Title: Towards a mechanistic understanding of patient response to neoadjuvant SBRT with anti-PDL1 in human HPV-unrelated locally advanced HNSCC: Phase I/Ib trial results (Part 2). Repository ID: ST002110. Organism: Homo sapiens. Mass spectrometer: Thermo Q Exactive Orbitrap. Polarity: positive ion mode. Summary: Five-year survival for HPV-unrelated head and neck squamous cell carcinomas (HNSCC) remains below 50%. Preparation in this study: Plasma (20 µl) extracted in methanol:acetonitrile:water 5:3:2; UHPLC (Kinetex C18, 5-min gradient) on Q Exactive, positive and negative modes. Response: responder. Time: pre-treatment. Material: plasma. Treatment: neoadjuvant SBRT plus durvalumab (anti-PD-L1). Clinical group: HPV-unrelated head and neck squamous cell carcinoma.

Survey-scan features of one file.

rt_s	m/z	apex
16	183.029	3.7e4
16	187.008	3.4e4
16	153.948	3.3e4
16	159.006	2.8e4
16	136.062	2.6e4
16	210.009	2.6e4
16	155.003	3.9e4
16	326.879	3.9e4
16	137.096	3.5e4
16	73.065	3.2e4
16	87.004	3.1e4
16	203.971	2.6e4
16	151.075	2.6e4
17	86.084	2.7e4
17	205.045	3.3e4
17	99.014	9.3e4
17	172.985	3.7e4
17	243.070	2.8e4
18	72.937	3.1e4
18	144.988	3.6e4
18	112.076	2.8e4
18	132.035	8.7e4
18	153.938	4.1e4
18	316.927	3.7e4
18	139.112	3.4e4
18	144.043	3.1e4
18	133.097	2.9e4
18	133.927	2.9e4
18	173.117	2.8e4
18	166.943	2.8e4
18	320.887	2.7e4
18	98.955	2.6e4
18	159.101	2.6e4
18	156.102	2.6e4
19	181.122	3.0e4
19	112.520	1.5e5
19	102.066	2.5e4
20	113.518	2.9e4
20	96.961	2.8e4
21	79.997	2.7e4
21	326.937	3.0e4
21	153.127	2.9e4
21	304.921	2.4e4
22	322.887	2.4e4
22	175.985	4.0e4
22	195.962	3.9e4
22	133.530	3.8e4
22	181.993	3.6e4
22	142.961	3.3e4
22	299.893	3.1e4
22	315.929	3.0e4
22	133.097	3.0e4
22	159.102	2.8e4
22	166.999	2.8e4
22	118.028	2.3e4
22	127.039	3.7e4
22	115.095	3.2e4
22	137.079	3.0e4
22	138.055	2.9e4
22	124.039	2.8e4
22	308.887	2.3e4
23	155.933	2.7e4
23	123.080	3.2e4
23	129.066	3.2e4
23	304.921	3.0e4
23	146.081	2.9e4
23	332.977	2.7e4
23	127.112	2.3e4
24	102.066	3.6e4
24	227.200	3.5e4
24	126.055	3.5e4
24	137.923	3.3e4
24	127.087	3.1e4
24	136.062	2.9e4
24	295.896	2.7e4
24	184.026	3.7e4
25	237.020	3.8e4
25	225.075	3.3e4
25	172.985	3.1e4
25	132.066	3.1e4
25	69.994	3.0e4
25	144.989	2.4e4
25	98.984	3.4e4
26	170.949	4.0e4
26	187.981	3.8e4
26	143.107	3.4e4
26	198.978	3.2e4
26	142.962	3.1e4
26	204.967	2.9e4
26	85.078	2.7e4
26	153.938	4.1e4
26	144.043	3.2e4
26	235.169	3.0e4
26	173.978	2.8e4
26	137.096	2.6e4
26	72.937	2.5e4
27	99.014	7.8e4
27	97.065	2.4e4
28	133.530	4.9e4
28	326.879	4.7e4
